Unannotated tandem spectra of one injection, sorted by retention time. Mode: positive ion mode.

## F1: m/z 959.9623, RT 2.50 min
INTENSE (> 40 %): 786.070 / 765.000 / 532.949 / 665.231 / 740.771 / 803.589 / 609.177 / 761.699 / 765.418 / 872.765 / 957.968 / 282.131 / 424.777 / 895.058 / 628.851 / 865.937 / 434.862 / 597.783 / 756.518 / 713.179 / 763.983 / 790.988 / 406.175 / 671.454 / 852.883 / 949.980 / 844.018 / 531.037 / 895.737 / 221.920 / 683.812. MODERATE (10–40 %): 624.715 / 901.983 / 699.880 / 635.995 / 921.992.

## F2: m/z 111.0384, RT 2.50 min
INTENSE (> 40 %): 88.021 / 97.029 / 79.019 / 90.013 / 96.009 / 99.015.

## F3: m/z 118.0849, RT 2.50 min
INTENSE (> 40 %): 118.086. MODERATE (10–40 %): 99.952 / 95.010.

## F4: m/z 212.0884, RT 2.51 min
INTENSE (> 40 %): 130.084 / 177.006 / 119.064 / 162.003 / 195.086 / 125.987. MODERATE (10–40 %): 151.945 / 212.089 / 111.896 / 154.961 / 195.120 / 125.082 / 149.094 / 168.951 / 94.067 / 130.103 / 133.963 / 183.927 / 175.915 / 170.910.

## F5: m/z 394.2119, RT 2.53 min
INTENSE (> 40 %): 394.213. MODERATE (10–40 %): 375.075 / 97.097 / 176.121 / 288.977 / 266.922 / 327.151 / 280.078 / 178.052 / 330.222 / 317.126 / 150.030 / 185.162 / 170.040 / 392.210 / 249.213 / 354.203 / 379.237 / 301.219 / 377.200 / 213.145 / 390.417. FAINT (≤ 10 %): 317.200 / 284.081 / 319.047 / 261.127 / 390.963 / 391.793.

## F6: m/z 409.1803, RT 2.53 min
INTENSE (> 40 %): 409.180 / 407.188 / 406.989. MODERATE (10–40 %): 390.146 / 203.128 / 329.182 / 385.679 / 283.050 / 393.223 / 349.180 / 109.104 / 194.088 / 331.234 / 229.082 / 365.208 / 351.175 / 389.193 / 370.202 / 341.229 / 345.122 / 271.085 / 357.033 / 277.131 / 350.881 / 369.212 / 327.166 / 303.120. FAINT (≤ 10 %): 117.086 / 137.178.

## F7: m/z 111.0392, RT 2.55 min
INTENSE (> 40 %): 97.027 / 96.011 / 111.038 / 106.030 / 87.002 / 88.023 / 99.010. MODERATE (10–40 %): 79.013.

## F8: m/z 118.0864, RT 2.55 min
INTENSE (> 40 %): 118.085. MODERATE (10–40 %): 112.988.

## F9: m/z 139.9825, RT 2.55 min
INTENSE (> 40 %): 139.980 / 102.968 / 82.028. MODERATE (10–40 %): 116.963 / 97.957 / 116.002 / 111.002 / 98.951 / 113.960 / 95.082 / 109.092. FAINT (≤ 10 %): 121.967 / 120.992.

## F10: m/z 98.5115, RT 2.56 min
INTENSE (> 40 %): 88.023 / 87.922 / 87.002.

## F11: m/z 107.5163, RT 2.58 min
INTENSE (> 40 %): 90.949.

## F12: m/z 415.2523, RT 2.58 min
INTENSE (> 40 %): 415.258 / 177.109 / 87.043 / 133.086 / 287.182 / 360.154 / 344.059. MODERATE (10–40 %): 357.909 / 175.144 / 254.102 / 413.197 / 177.141 / 221.137 / 265.168 / 400.220 / 341.233 / 373.245 / 376.046 / 331.206 / 348.873 / 396.700 / 196.126 / 237.134 / 239.152 / 89.057 / 175.094 / 375.099 / 398.206 / 221.184 / 371.235 / 171.108 / 286.930 / 264.993 / 266.747 / 268.109 / 199.133.

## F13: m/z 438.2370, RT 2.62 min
INTENSE (> 40 %): 438.239. MODERATE (10–40 %): 86.098 / 388.762 / 430.735 / 132.099 / 436.094 / 112.046 / 254.098 / 323.141 / 423.966 / 163.040 / 227.124 / 271.010 / 217.090 / 282.075 / 271.990 / 279.068 / 154.084 / 435.289 / 429.185 / 375.145 / 397.159 / 230.993 / 319.136 / 377.119 / 274.906 / 377.181 / 412.244 / 431.692. FAINT (≤ 10 %): 434.750 / 436.671 / 436.730 / 436.210.

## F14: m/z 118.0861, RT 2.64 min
INTENSE (> 40 %): 118.085. MODERATE (10–40 %): 104.905.

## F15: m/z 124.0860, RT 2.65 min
INTENSE (> 40 %): 91.034 / 97.032 / 79.027 / 124.088 / 108.038 / 107.069 / 95.084 / 105.936.

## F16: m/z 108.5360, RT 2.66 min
INTENSE (> 40 %): 90.949 / 91.120 / 88.018 / 99.054.

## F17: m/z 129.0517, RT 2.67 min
INTENSE (> 40 %): 110.018 / 129.050 / 111.046.

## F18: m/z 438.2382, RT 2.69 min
INTENSE (> 40 %): 438.240 / 436.737 / 139.047 / 133.083 / 327.133. MODERATE (10–40 %): 273.155 / 125.093 / 175.001 / 423.373 / 240.032 / 325.040 / 392.065 / 217.075 / 274.135 / 166.087 / 83.088 / 278.089 / 422.187 / 162.099 / 404.058 / 192.105 / 421.130 / 299.159 / 407.378 / 200.009 / 381.136 / 423.332 / 167.070 / 399.011 / 155.090 / 396.232 / 129.098 / 353.963 / 257.969 / 244.084 / 403.240.

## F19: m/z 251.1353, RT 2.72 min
INTENSE (> 40 %): 191.102 / 135.017 / 232.128 / 111.042 / 230.045 / 192.058 / 181.054. MODERATE (10–40 %): 117.110 / 173.074 / 123.078 / 147.119 / 229.958 / 219.080.

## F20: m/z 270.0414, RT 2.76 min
INTENSE (> 40 %): 247.024. MODERATE (10–40 %): 216.139 / 160.068 / 210.971 / 212.099 / 122.983 / 224.159 / 251.163 / 211.095 / 263.107 / 149.181 / 117.088 / 252.242 / 270.039 / 268.154 / 229.014 / 229.055 / 248.010. FAINT (≤ 10 %): 94.896.

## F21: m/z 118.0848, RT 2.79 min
INTENSE (> 40 %): 118.086. MODERATE (10–40 %): 107.518 / 98.268 / 114.968 / 96.382. FAINT (≤ 10 %): 97.254 / 92.742.

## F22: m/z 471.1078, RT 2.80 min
INTENSE (> 40 %): 471.108 / 217.059 / 295.044. MODERATE (10–40 %): 308.156 / 171.110 / 469.179 / 375.222 / 469.214 / 267.159 / 268.109 / 130.064 / 103.043 / 405.214 / 409.213 / 177.064 / 268.158 / 283.144 / 131.064 / 363.106 / 309.134 / 452.375 / 325.980 / 384.139 / 102.974 / 185.164 / 208.137 / 356.924 / 373.157 / 469.257 / 208.071 / 217.090 / 415.803 / 429.028 / 454.284 / 352.227 / 372.082.

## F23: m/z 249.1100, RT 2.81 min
INTENSE (> 40 %): 172.095 / 249.108 / 194.055 / 172.131 / 185.118 / 115.073. MODERATE (10–40 %): 171.079 / 229.217 / 86.094 / 121.097 / 157.062 / 167.945 / 170.170 / 187.082 / 215.123 / 202.936 / 161.106 / 243.165 / 136.072. FAINT (≤ 10 %): 192.946.

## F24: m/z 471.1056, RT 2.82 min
INTENSE (> 40 %): 471.108 / 217.061. MODERATE (10–40 %): 295.046 / 267.153 / 239.100 / 398.892 / 464.463 / 275.054 / 283.194 / 337.118. FAINT (≤ 10 %): 238.090 / 267.117 / 235.096 / 370.217 / 444.202 / 269.151 / 137.941 / 273.099 / 324.038 / 418.165 / 254.174 / 255.102 / 460.449 / 130.062 / 250.146 / 360.086 / 469.356 / 218.064 / 395.086 / 380.070 / 263.103 / 265.152 / 466.444 / 172.089 / 363.171 / 369.265.

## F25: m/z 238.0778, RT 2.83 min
INTENSE (> 40 %): 189.094 / 177.125 / 222.128 / 109.102 / 238.079 / 202.160 / 227.040 / 141.941 / 150.183 / 235.157 / 191.064 / 142.054 / 160.985 / 203.029. FAINT (≤ 10 %): 200.980.

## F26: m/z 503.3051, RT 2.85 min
INTENSE (> 40 %): 133.085 / 89.060. MODERATE (10–40 %): 177.111 / 206.063 / 310.211 / 274.122 / 325.797 / 165.944 / 489.785 / 449.142 / 151.098 / 500.139 / 336.892 / 459.279 / 263.148 / 179.123 / 134.094 / 173.121 / 265.167 / 428.254 / 201.110 / 305.183 / 371.235 / 415.241 / 416.318 / 131.066 / 221.136 / 245.107 / 483.212 / 277.118 / 446.824 / 416.246 / 411.227 / 483.177 / 305.089 / 331.173.

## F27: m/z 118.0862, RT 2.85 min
INTENSE (> 40 %): 118.084. MODERATE (10–40 %): 80.871 / 113.962 / 100.090.

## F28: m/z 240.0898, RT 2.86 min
INTENSE (> 40 %): 111.044 / 240.090 / 197.052 / 220.115 / 155.995 / 183.098 / 177.122 / 193.098 / 98.975 / 121.101 / 222.896 / 181.086 / 223.038 / 139.111 / 141.092 / 219.092 / 223.106 / 221.113.

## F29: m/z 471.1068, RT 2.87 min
INTENSE (> 40 %): 471.107. MODERATE (10–40 %): 177.069 / 370.164 / 464.455 / 179.069 / 211.957 / 335.074 / 180.082 / 314.850 / 413.306 / 239.088 / 333.122 / 217.057 / 257.073 / 453.366 / 260.973 / 263.145 / 308.977 / 408.161 / 228.120 / 266.117 / 181.042 / 332.984 / 267.176 / 399.095 / 412.006 / 425.208 / 245.150 / 281.061 / 178.071 / 230.076 / 254.089 / 263.016 / 367.110 / 230.118 / 271.115.

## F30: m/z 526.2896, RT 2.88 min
INTENSE (> 40 %): 526.284 / 181.049. MODERATE (10–40 %): 468.913 / 510.879 / 399.727 / 519.003 / 316.160 / 254.025 / 465.063 / 465.295 / 486.741 / 312.172 / 432.990 / 524.293 / 279.041 / 363.016 / 267.133 / 352.204 / 192.996 / 325.105 / 328.177 / 443.816 / 270.899 / 389.013 / 374.118 / 482.295 / 485.181 / 448.882 / 521.611 / 482.885. FAINT (≤ 10 %): 266.208 / 502.271 / 99.078 / 524.566 / 291.772.

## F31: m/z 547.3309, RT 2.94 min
INTENSE (> 40 %): 133.085 / 547.328 / 319.932 / 212.096. MODERATE (10–40 %): 526.999 / 115.959 / 178.113 / 399.993 / 492.239 / 365.938 / 473.136 / 545.195 / 178.137 / 109.065 / 109.025 / 132.843 / 432.263 / 478.079 / 301.126 / 470.235 / 518.515 / 169.042 / 172.071 / 177.107 / 184.954 / 345.163 / 103.041 / 309.183 / 433.992 / 327.202 / 415.268 / 84.082 / 131.071 / 219.122 / 252.128 / 395.122.

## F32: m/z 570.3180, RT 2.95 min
INTENSE (> 40 %): 570.322. MODERATE (10–40 %): 256.070 / 261.105 / 484.140 / 255.066 / 197.101 / 425.068 / 194.130 / 509.236 / 204.070 / 267.124 / 225.095 / 283.171 / 311.140 / 541.118 / 546.202 / 550.350 / 346.098 / 251.128 / 309.225 / 249.104 / 402.059 / 427.091 / 567.011 / 400.220 / 461.042 / 554.227 / 521.044 / 250.115 / 384.236 / 439.205 / 518.995 / 535.159 / 567.366 / 535.035 / 551.036.

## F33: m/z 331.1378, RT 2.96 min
INTENSE (> 40 %): 331.138 / 185.078. MODERATE (10–40 %): 239.165 / 267.224 / 237.210 / 186.085 / 101.060 / 95.929 / 235.960 / 105.036 / 223.139 / 231.063 / 187.098 / 305.888 / 313.089 / 147.067 / 213.154 / 201.161 / 204.090 / 253.136 / 111.046 / 152.102 / 211.070 / 198.088 / 213.047 / 129.065 / 297.179 / 296.032 / 297.018 / 272.147 / 149.062 / 304.041 / 159.077 / 297.220 / 232.958 / 271.158.

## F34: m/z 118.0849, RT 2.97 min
INTENSE (> 40 %): 118.087. MODERATE (10–40 %): 98.985.

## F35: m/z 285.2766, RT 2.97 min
INTENSE (> 40 %): 285.278 / 134.067 / 121.080 / 264.130. MODERATE (10–40 %): 265.129 / 232.116 / 253.152 / 239.109 / 111.021 / 159.077 / 207.106 / 97.098 / 113.094 / 127.109 / 244.149 / 267.202 / 193.117 / 97.025 / 242.119 / 138.132 / 95.080 / 173.077 / 84.958 / 201.003 / 267.273 / 269.171 / 270.085 / 130.062. FAINT (≤ 10 %): 140.102.

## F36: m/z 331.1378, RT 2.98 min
INTENSE (> 40 %): 331.137 / 111.040 / 133.083 / 101.059. MODERATE (10–40 %): 203.096 / 129.053 / 311.077 / 268.207 / 295.127 / 190.033 / 315.229 / 185.082 / 277.125 / 132.967 / 162.069 / 220.127 / 309.921 / 277.178 / 318.029 / 327.087 / 149.055 / 211.995 / 225.038 / 232.173 / 247.087 / 102.060 / 315.178 / 268.168 / 226.924 / 237.008 / 314.163 / 274.962 / 260.152 / 144.061 / 283.134 / 297.176.

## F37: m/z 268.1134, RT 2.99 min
INTENSE (> 40 %): 172.099 / 101.060. MODERATE (10–40 %): 221.119 / 100.117 / 190.101 / 211.139 / 210.129 / 174.069 / 190.063 / 236.103 / 237.070 / 250.266 / 219.098 / 95.088 / 251.182 / 251.119 / 99.114 / 111.042 / 81.066 / 229.211 / 100.072 / 186.114 / 187.115 / 173.098 / 159.079 / 249.101 / 194.812. FAINT (≤ 10 %): 174.151.

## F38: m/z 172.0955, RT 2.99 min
INTENSE (> 40 %): 172.099 / 153.057 / 155.100 / 153.949 / 148.011 / 130.008 / 111.055 / 131.930. MODERATE (10–40 %): 109.968 / 126.051 / 90.903 / 147.084.

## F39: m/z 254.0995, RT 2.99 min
INTENSE (> 40 %): 172.095 / 254.100 / 193.048. MODERATE (10–40 %): 221.080 / 163.045 / 133.104 / 177.115 / 187.022 / 191.098 / 219.072 / 145.051 / 195.137 / 183.115 / 149.016 / 239.137 / 209.093 / 231.024 / 235.146 / 196.113.

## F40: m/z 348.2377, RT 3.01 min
INTENSE (> 40 %): 348.238 / 229.144 / 331.137. MODERATE (10–40 %): 203.091 / 167.088 / 185.081 / 202.916 / 137.060 / 157.087 / 93.065 / 231.146 / 220.938 / 190.121 / 205.256 / 289.928 / 167.139 / 186.085 / 303.113 / 319.104 / 174.090 / 230.167 / 169.049 / 230.145 / 325.177 / 240.085 / 272.124 / 97.064 / 247.078 / 329.103 / 187.090 / 204.093 / 146.970 / 254.155. FAINT (≤ 10 %): 228.853 / 129.058 / 332.147.

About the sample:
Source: Homo sapiens
Mass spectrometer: maXis
Study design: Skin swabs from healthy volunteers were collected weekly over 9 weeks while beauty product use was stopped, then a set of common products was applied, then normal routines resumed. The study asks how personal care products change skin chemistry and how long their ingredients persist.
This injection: treatment: personal products before study; clinical group: healthy; time: week 0; material: skin swab, Arm; method: C18 positive ESI, maXis Q-TOF
Project: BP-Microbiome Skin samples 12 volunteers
